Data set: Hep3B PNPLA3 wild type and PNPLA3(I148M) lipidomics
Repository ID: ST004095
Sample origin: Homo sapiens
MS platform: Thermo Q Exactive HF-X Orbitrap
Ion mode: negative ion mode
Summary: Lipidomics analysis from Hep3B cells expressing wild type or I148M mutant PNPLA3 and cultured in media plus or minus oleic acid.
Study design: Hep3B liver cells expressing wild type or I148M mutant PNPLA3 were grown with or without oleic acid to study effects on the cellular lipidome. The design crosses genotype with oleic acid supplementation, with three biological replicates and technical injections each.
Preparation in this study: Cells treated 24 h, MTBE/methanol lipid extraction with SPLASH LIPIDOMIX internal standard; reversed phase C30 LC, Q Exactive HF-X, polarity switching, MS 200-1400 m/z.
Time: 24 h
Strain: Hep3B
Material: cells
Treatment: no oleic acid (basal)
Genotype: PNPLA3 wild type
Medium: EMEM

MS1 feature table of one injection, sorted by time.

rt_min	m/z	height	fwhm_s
7.29	593.406	1.1e5	7
7.31	661.439	6.8e4	6
7.37	691.504	7.6e4	12
7.41	765.472	2.2e5	6
7.46	871.184	4.2e4	5
7.47	299.919	1.5e5	7
7.47	210.884	8.2e4	5
7.49	214.424	8.2e4	11
7.50	933.490	2.1e5	5
7.50	1069.464	5.1e4	5
7.50	213.910	4.1e4	5
7.52	839.619	1.2e5	14
7.52	861.593	9.7e4	23
7.52	1001.478	9.4e4	7
7.52	812.585	8.7e4	13
7.52	294.950	8.0e4	99
7.52	995.460	4.8e4	6
7.52	691.456	4.5e4	9
7.52	430.069	4.0e4	10
7.55	853.488	3.7e4	6
7.57	816.540	7.6e4	13
7.60	650.440	1.8e5	12
7.60	506.362	4.8e4	11
7.61	717.519	2.1e5	10
7.64	694.467	1.5e5	15
7.66	858.549	6.9e4	13
7.69	695.470	6.7e4	16
7.69	1211.031	3.7e4	45
7.74	717.472	9.2e4	13
7.74	624.425	8.8e4	12
7.74	794.498	6.1e4	18
7.77	841.503	2.3e5	6
7.78	249.978	2.7e5	4
7.78	232.931	7.4e4	4
7.78	207.931	5.0e4	5
7.89	867.518	3.5e5	7
7.92	853.487	4.7e4	6
7.95	843.518	1.6e5	6
8.01	652.435	5.3e4	5
8.11	705.519	1.4e5	11
8.11	879.503	1.0e5	6
8.12	782.534	5.4e4	8
8.12	1285.728	3.9e4	6
8.15	706.522	6.2e4	9
8.15	903.558	3.9e4	6
8.17	901.546	7.5e4	11
8.22	1243.717	5.7e4	6
8.22	767.487	4.6e4	8
8.23	228.905	3.5e5	100
8.23	829.488	2.8e5	6
8.28	842.556	2.2e5	20
8.29	843.518	1.5e5	17
8.31	866.555	7.0e4	14
8.32	222.878	3.2e5	4
8.32	249.978	2.6e5	4
8.32	232.931	2.4e5	4
8.32	212.910	2.2e5	157
8.32	219.878	2.0e5	4
8.32	220.877	1.8e5	5
8.32	804.576	1.7e5	4
8.32	216.879	1.6e5	4
8.32	776.544	1.6e5	4
8.32	233.930	1.4e5	4
8.32	221.878	1.2e5	4
8.32	218.877	1.1e5	4
8.32	224.880	9.6e4	12
8.32	367.907	6.5e4	8
8.32	214.426	5.7e4	14
8.32	210.884	5.6e4	4
8.32	207.931	4.4e4	4
8.32	212.881	4.1e4	6
8.32	288.140	3.8e4	12
8.35	896.545	7.5e4	12
8.35	901.545	6.5e4	6
8.37	868.571	8.6e4	36
8.37	754.503	5.8e4	11
8.37	735.531	5.2e4	9
8.38	778.503	6.0e4	10
8.40	690.451	1.1e5	7
8.40	844.568	7.0e4	21
8.40	731.488	6.7e4	11
8.41	691.455	1.2e5	8
8.41	763.561	1.0e5	16
8.41	708.484	7.8e4	12
8.41	820.571	4.9e4	14
8.41	229.905	4.4e4	82
8.41	818.555	4.3e4	14
8.41	214.421	4.2e4	12
8.43	1082.648	8.5e4	7
8.43	791.488	4.8e4	6
8.45	804.519	4.1e4	13
8.46	1269.732	2.0e5	6
8.49	731.535	9.3e4	24
8.49	780.519	8.1e4	20
8.49	808.492	4.7e4	7
8.52	520.377	2.5e5	9
8.52	864.501	8.2e4	14
8.53	769.505	1.4e5	17
8.55	355.322	6.4e4	7
8.56	1040.638	1.8e5	6
8.56	920.596	1.2e5	7
8.56	945.204	5.6e4	4
8.56	678.451	4.8e4	8
8.58	764.500	5.2e4	6
8.59	761.546	3.1e5	9
8.59	717.472	1.2e5	8
8.61	735.502	5.3e4	5
8.64	242.994	5.2e4	15
8.66	867.503	5.2e4	5
8.67	550.388	7.1e4	7
8.69	872.545	1.1e5	11
8.70	693.471	1.4e5	7
8.70	522.393	7.0e4	14
8.72	869.534	2.1e5	7
8.72	329.033	1.9e5	120
8.72	901.546	1.1e5	6
8.72	743.486	9.8e4	14
8.72	285.207	3.7e4	25
8.73	594.435	5.8e4	7
8.73	387.103	4.3e4	15
8.73	1026.491	4.1e4	7
8.75	666.451	1.4e5	7
8.75	264.934	7.5e4	37
8.75	772.579	3.7e4	7
8.76	861.491	1.1e5	8
8.76	843.558	7.8e4	14
8.76	212.964	5.6e4	11
8.76	297.059	3.9e4	70
8.78	204.940	6.3e4	15
8.78	929.477	4.6e4	12
8.78	698.605	3.8e4	6
8.79	1167.700	2.6e5	5
8.79	610.445	1.5e5	16
8.79	771.577	1.3e5	20
8.79	719.576	6.6e4	22
8.79	250.964	5.5e4	33
8.79	850.545	4.7e4	14
8.79	846.531	4.4e4	23
8.79	817.567	3.9e4	16
8.81	1066.653	3.3e5	7
8.81	802.463	1.2e5	7
8.81	831.504	9.3e4	7
8.81	893.519	8.2e4	7
8.81	467.446	3.8e4	14
8.82	842.555	1.4e5	14
8.82	214.426	1.1e5	11
8.82	784.492	8.4e4	11
8.82	280.983	7.3e4	26
8.82	891.520	5.2e4	18
8.82	228.994	4.2e4	5
8.84	701.584	3.5e5	24
8.84	815.561	1.2e5	24
8.84	691.555	7.9e4	22
8.84	762.509	5.9e4	16
8.84	210.969	5.5e4	116
8.84	684.461	4.6e4	7
8.85	718.574	1.6e5	24
8.85	923.491	7.9e4	4
8.85	236.930	7.3e4	24
8.85	774.521	5.7e4	14
8.85	949.473	5.1e4	15
8.85	249.032	4.1e4	15
8.87	271.016	3.1e5	38
8.87	249.963	2.2e5	52
8.87	1023.480	9.7e4	13
8.87	899.564	6.5e4	8
8.87	1017.462	6.0e4	12
8.89	407.169	1.4e5	15
8.89	889.513	7.9e4	11
8.89	756.519	6.9e4	11
8.89	1091.467	6.4e4	8
8.89	754.503	5.2e4	9
8.89	743.634	5.0e4	26
8.89	202.928	4.0e4	18
8.90	866.556	6.7e4	15
8.90	302.828	4.2e4	24
8.92	898.560	8.9e4	15
8.92	481.332	5.8e4	12
8.92	812.725	5.6e4	6
8.92	664.420	4.8e4	14
8.92	271.228	3.9e4	16
8.93	749.602	2.9e5	14
8.93	811.582	2.1e5	20
8.93	904.601	1.6e5	6
8.93	794.555	1.3e5	10
8.93	839.618	1.0e5	19
8.93	681.615	9.3e4	8
8.93	829.592	9.0e4	10
8.93	766.525	8.5e4	12
8.93	844.568	7.3e4	14
8.93	302.833	5.2e4	11
8.93	595.325	5.1e4	17
8.93	727.648	4.6e4	11
8.93	243.160	3.9e4	17
8.93	202.939	3.7e4	14
8.95	743.487	1.8e5	7
8.95	955.492	1.7e5	11
8.95	473.282	1.2e5	13
8.95	841.627	1.2e5	13
8.95	849.495	5.6e4	7
